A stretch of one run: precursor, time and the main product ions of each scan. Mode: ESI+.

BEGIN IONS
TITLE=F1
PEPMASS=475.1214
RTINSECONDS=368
220.0755 8
235.0994 100
236.1027 12
237.0969 20
475.1221 41
END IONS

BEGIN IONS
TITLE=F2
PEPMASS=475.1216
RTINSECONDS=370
220.0764 7
235.0997 100
236.1024 12
237.0967 22
475.1221 40
END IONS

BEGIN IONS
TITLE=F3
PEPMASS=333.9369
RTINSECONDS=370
121.0647 8
128.0818 13
130.0648 11
144.0796 10
223.9937 8
237.9964 8
287.1180 12
316.9165 10
318.0114 15
318.9142 18
320.0102 16
331.9397 41
332.1756 27
333.9372 100
END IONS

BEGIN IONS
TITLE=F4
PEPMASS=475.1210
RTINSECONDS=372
220.0757 7
235.0995 100
236.1029 13
237.0966 21
475.1225 41
END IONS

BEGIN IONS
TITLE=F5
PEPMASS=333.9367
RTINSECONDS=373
130.0648 10
144.0798 8
223.9940 9
225.9921 9
237.9971 9
239.9949 8
259.1228 7
316.9156 10
318.0112 16
318.9140 25
320.0097 20
320.9113 9
331.9391 47
333.9373 100
END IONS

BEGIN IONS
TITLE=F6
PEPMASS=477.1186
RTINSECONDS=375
220.0762 8
235.0993 100
236.1021 14
237.0965 31
238.0994 3
475.1218 25
477.1190 28
END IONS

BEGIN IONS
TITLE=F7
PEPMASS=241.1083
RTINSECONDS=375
130.0648 4
154.0417 3
156.0393 4
193.0525 13
195.0500 8
199.9843 4
213.9996 5
219.0679 3
221.0833 6
223.0814 5
228.0033 4
235.0998 4
239.0630 100
241.1080 7
END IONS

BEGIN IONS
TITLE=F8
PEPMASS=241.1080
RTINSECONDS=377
130.0651 6
143.0726 6
144.0799 6
157.0785 6
193.0520 12
195.0502 6
199.9841 4
219.0678 4
221.0829 7
223.9889 4
226.9956 5
227.0926 5
239.0625 100
241.1082 15
END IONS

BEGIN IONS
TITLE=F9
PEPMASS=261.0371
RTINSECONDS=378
130.0652 9
143.0724 9
144.0801 8
155.0241 6
157.0877 6
193.0524 11
195.0512 5
221.0834 7
238.9991 6
249.9848 6
259.1228 8
261.0379 100
END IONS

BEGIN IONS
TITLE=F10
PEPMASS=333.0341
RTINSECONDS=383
121.0649 3
169.0760 7
170.0838 13
197.0947 6
207.9755 3
233.9784 6
235.9771 5
249.0026 6
251.0005 4
318.0114 42
319.0140 6
320.0092 36
321.0121 3
333.0346 100
END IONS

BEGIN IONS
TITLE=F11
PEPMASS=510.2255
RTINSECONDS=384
88.0870 5
136.1112 4
171.0922 5
240.1006 14
255.1239 100
256.1270 20
335.0814 9
510.2248 51
END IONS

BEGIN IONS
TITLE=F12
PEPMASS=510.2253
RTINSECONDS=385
88.0874 3
136.1115 5
171.0924 5
240.1003 14
254.1167 4
255.1240 100
256.1268 15
296.0944 4
335.0810 14
336.0851 4
510.2259 58
END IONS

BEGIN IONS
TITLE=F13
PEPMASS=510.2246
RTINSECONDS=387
88.0874 7
171.0911 6
199.0852 3
240.1005 13
254.1158 4
255.1241 100
256.1266 16
296.0936 5
335.0815 15
336.0844 4
510.2257 69
END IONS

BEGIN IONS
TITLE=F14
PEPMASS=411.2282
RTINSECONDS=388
91.0546 49
105.0698 45
117.0695 38
121.0643 35
131.0841 43
324.1490 87
395.8757 66
409.2554 42
411.2286 100
END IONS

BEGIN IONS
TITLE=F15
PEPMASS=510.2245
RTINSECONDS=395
88.0871 8
171.0917 6
199.0865 3
240.1005 15
254.1161 3
255.1240 100
256.1114 12
256.1255 15
296.0948 7
335.0816 22
336.0851 5
510.2250 58
END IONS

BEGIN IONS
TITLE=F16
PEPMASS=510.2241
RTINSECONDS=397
88.0872 5
171.0916 6
199.0864 3
240.1003 14
255.1239 100
256.1260 15
296.0949 4
335.0818 18
336.0852 4
510.2249 64
END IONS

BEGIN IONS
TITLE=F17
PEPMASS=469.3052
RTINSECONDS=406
93.0699 5
134.0964 5
152.1066 8
303.2071 19
451.2943 5
469.3060 100
END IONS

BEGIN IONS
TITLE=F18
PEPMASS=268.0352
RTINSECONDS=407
127.0329 5
128.0394 5
143.0734 14
205.0423 4
206.0414 4
221.9912 7
223.9880 8
237.9946 5
252.0132 7
253.0118 7
254.0116 7
260.0201 5
266.2482 10
268.0355 100
END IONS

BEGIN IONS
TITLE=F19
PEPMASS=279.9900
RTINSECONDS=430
144.0696 4
170.0714 7
171.0553 4
171.0780 6
184.0505 9
197.0575 4
198.0657 7
199.0742 100
200.0775 12
222.9865 8
224.9847 7
277.9927 91
278.2484 7
279.9907 98
END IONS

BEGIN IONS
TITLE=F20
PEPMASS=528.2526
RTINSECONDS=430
127.0324 11
202.0647 27
203.1796 10
264.0557 5
326.0815 12
337.0731 44
338.0789 18
352.0975 7
528.2538 100
END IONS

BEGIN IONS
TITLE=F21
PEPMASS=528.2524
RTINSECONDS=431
127.0325 9
147.1163 6
202.0644 26
203.1796 10
263.0483 5
264.0572 6
326.0804 9
337.0732 35
338.0789 14
352.0972 7
528.2538 100
END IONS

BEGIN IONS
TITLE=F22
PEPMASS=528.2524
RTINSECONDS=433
127.0326 11
170.0927 5
191.1795 5
202.0650 29
203.1787 8
263.0469 5
264.0565 6
326.0818 8
337.0731 41
338.0796 19
352.0989 7
528.2535 100
END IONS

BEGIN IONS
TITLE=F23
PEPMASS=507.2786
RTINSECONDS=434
133.0887 3
148.1119 100
149.1152 10
156.1022 3
303.2065 7
507.2794 16
END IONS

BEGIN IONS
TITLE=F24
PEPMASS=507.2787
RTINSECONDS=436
133.0884 4
148.1119 100
149.1153 11
156.1018 3
303.2070 6
507.2788 17
END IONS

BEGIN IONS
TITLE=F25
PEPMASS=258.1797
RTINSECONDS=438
77.0386 4
79.0545 25
115.0310 20
117.0277 8
130.0654 3
156.0681 3
159.0685 4
239.9842 3
241.1023 4
256.1101 10
256.1263 11
256.1826 100
258.1799 39
END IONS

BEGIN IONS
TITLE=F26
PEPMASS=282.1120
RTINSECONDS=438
121.0647 8
162.0553 16
184.0515 6
199.0740 50
200.0769 7
204.0796 8
222.0920 6
224.9848 8
233.0830 5
249.0779 14
250.0861 38
251.0905 10
279.9904 100
282.1131 76
END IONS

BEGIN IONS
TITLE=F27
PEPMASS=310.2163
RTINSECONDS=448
93.0573 4
106.0654 3
118.0652 8
119.0732 7
130.0654 4
132.0801 5
144.0804 4
158.0956 4
186.0660 4
214.0608 4
292.9781 3
294.9769 3
308.0033 7
310.2170 100
END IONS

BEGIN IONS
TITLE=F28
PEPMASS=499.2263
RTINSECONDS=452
154.0193 6
172.0304 10
173.0379 37
191.1809 7
203.1794 11
297.0534 11
308.0473 29
308.0683 24
309.0549 21
310.0597 5
323.0711 9
499.2269 100
END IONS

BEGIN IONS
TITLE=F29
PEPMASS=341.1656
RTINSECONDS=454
124.0394 9
127.0326 15
139.0322 12
151.0501 68
152.0542 6
165.0660 6
169.0427 22
170.0504 18
171.0582 21
191.1798 10
232.1337 9
245.0724 100
246.0712 10
339.0948 20
END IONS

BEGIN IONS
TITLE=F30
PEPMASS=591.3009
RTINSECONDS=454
100.1124 100
101.1148 7
409.2462 6
437.2443 65
438.2468 19
439.2492 4
591.3021 8
END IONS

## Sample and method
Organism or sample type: Smenospongia (sponge)
Material: frozen sponge tissue
Method: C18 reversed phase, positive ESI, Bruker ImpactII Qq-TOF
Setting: Florida Keys
Extract: dichloromethane-methanol (1:1)
Project: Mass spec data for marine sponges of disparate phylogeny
